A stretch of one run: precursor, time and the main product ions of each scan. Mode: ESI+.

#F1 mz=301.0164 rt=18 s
301.0164 75
240.9962 44
228.9958 174
222.0017 21
216.9959 191
210.9852 84
200.0440 26
199.9864 72
198.9851 1000
191.0391 25
180.9745 99

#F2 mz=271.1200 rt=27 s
263.8939 189
254.1004 190
252.1578 174
231.0831 295
191.0229 942
173.0119 1000

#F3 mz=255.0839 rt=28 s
255.0832 1000
226.2708 77
214.9888 67
193.0973 89
154.0745 68
126.0545 71
111.0440 79
110.8766 63
86.9470 65
78.0356 69
53.0031 78

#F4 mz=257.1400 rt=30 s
239.0885 393
170.0573 333
169.0492 1000
159.0809 322
153.0542 547
140.0683 572
109.0286 279
108.0139 264
77.0392 251

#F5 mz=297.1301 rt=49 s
297.1292 1000
285.0278 97
269.0331 57
257.0330 245
253.0009 57
234.9915 90
223.9998 57
205.9899 47
112.1066 43

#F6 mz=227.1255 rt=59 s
227.1254 1000
192.2424 60
77.0114 54

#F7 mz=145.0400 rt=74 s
126.9548 20
122.0191 1000
121.9662 42
102.9701 32
97.0077 80
84.9597 244

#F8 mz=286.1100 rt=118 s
271.1501 79
267.1570 385
254.0898 480
253.0856 1000
226.0935 133
225.0902 617
221.0591 128
161.0595 163
59.0566 63
52.0010 55
51.9967 55

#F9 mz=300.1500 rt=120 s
300.1493 1000
281.1359 149
53.8924 89
52.0698 98

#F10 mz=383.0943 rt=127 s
383.0941 1000
380.2027 100
253.9169 108

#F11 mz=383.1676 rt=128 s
383.1642 1000
96.9685 49

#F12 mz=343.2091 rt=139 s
343.2093 1000
301.0706 45
275.9917 31
263.8640 36
181.0494 166
97.0287 35
91.0985 39
85.9616 27

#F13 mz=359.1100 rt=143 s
359.1101 1000
344.1519 27
162.0287 187

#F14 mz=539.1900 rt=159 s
539.1873 1000
273.1118 59
256.0119 22
176.0393 21
175.0364 719

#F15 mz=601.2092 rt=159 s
601.2114 1000
391.1126 68
357.1169 435
332.7089 66
321.3221 61
316.8357 67
293.9014 63
213.0733 323
205.0473 544
101.8556 60
70.9994 53
59.0478 51
57.9061 55
56.0541 44

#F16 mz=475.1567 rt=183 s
475.1631 1000
445.1460 300
255.1086 65
218.0566 97

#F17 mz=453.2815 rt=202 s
453.2827 1000
435.2739 76
435.2258 24
51.9181 11

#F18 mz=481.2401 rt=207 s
463.2284 867
137.0596 1000
123.0435 467
99.0438 494
51.9678 382

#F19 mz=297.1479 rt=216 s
297.1458 812
279.1375 890
251.1067 80
241.0860 309
238.0963 145
237.0907 1000
225.0907 175
223.0755 491
213.0911 191
211.0751 734
199.0752 370
161.0959 79
133.0647 954
132.0566 258
131.0491 336
107.0492 519
99.0804 510
81.0700 176

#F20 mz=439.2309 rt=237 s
421.2638 752
358.9844 596
195.1014 741
155.1059 665
154.1124 520
153.0915 996
149.0959 940
125.0958 1000
125.0601 588
123.0805 785
111.0807 828
109.8913 583
109.0647 788
107.0853 864
97.1012 608
93.0697 747
81.0703 618
69.9761 544

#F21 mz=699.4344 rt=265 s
405.8302 23
387.2052 375
370.1985 97
369.2421 32
369.1949 1000
351.1842 129
333.1737 76
287.1158 80
269.1050 208
251.0964 36
229.0743 72

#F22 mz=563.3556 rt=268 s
563.3603 1000
397.2221 66
353.1035 110
352.0263 83
179.0703 76
167.0721 89
125.0964 65
109.0646 70
94.0043 59
93.0197 61
81.0700 100
59.0498 63

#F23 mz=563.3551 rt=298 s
563.3613 1000
363.2206 60
267.1510 58
214.8804 58
193.1244 61
127.0758 61
125.0959 104
123.0803 89
81.0701 100
71.0494 79

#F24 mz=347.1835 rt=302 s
347.1827 1000
329.2103 67
329.1742 62
309.9732 54
189.1277 61
175.1124 56
149.0958 103
137.0593 54
135.0802 110
123.0804 89
121.1007 82
119.0855 56
109.1009 69
109.0647 53
95.0855 100
95.0491 86
93.0694 65
81.0699 82

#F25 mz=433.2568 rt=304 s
433.2614 1000
163.1123 81
155.1065 61
149.0957 94
135.0799 67
133.1007 70
125.0957 100
123.0806 85
121.0651 66
119.0854 87
109.1011 72
109.0648 92
107.0855 88
105.0697 89
95.0853 119
93.0698 62
81.0700 112
71.0495 65

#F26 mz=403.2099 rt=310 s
163.1108 701
163.0744 569
151.1112 597
151.0744 827
149.0958 499
137.0963 656
135.0806 656
125.0956 972
123.0801 789
109.0646 668
107.0854 903
99.0440 789
95.0857 1000
95.0488 555
83.0856 488
81.0700 614
71.0491 760
55.0546 500

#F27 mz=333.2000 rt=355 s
333.2039 1000
315.1955 62
272.1335 64
149.0960 69
145.1004 98
135.0798 95
123.0804 89
119.0852 82
109.1009 86
109.0651 73
107.0855 99
99.0803 71
97.0643 57
95.0491 55
93.0696 77
91.0538 65
81.0699 57
71.0494 53

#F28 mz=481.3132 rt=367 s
481.3189 1000
461.7123 47
394.8423 40
170.1592 51
145.1014 50
133.1019 57
125.0956 87
123.0801 43
109.1009 58
107.0851 135
105.0698 72
99.0442 40
97.1009 48
95.0855 138
83.0857 40
81.0699 126
79.0540 54
67.0544 42

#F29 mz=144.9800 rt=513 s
144.9819 40
121.9661 1000
120.9649 60
103.9557 106
62.9294 207

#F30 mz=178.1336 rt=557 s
178.1341 1000
155.9739 65
136.0870 61
134.0934 52
88.0217 80

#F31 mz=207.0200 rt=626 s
184.0014 106
165.9911 35
142.8202 21
133.9745 308
116.9721 31
115.9639 1000

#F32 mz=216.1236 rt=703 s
216.1261 1000
203.0566 41
148.0867 86
135.0742 62
134.0712 376

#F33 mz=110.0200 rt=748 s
105.0032 20
97.0095 38
96.0093 141
90.9477 50
87.0040 1000
81.0700 29
81.0335 22
77.9987 21
72.9373 142
69.9343 120
69.0451 22
67.0545 50

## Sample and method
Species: Homo sapiens
Instrument: Q Exactive
Time: visit 1
Treatment: sleep restriction/sleep loss
Material: stool
Method: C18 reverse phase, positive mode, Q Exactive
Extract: ethanol-water (9:1)
Data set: ONR Primary - Stool
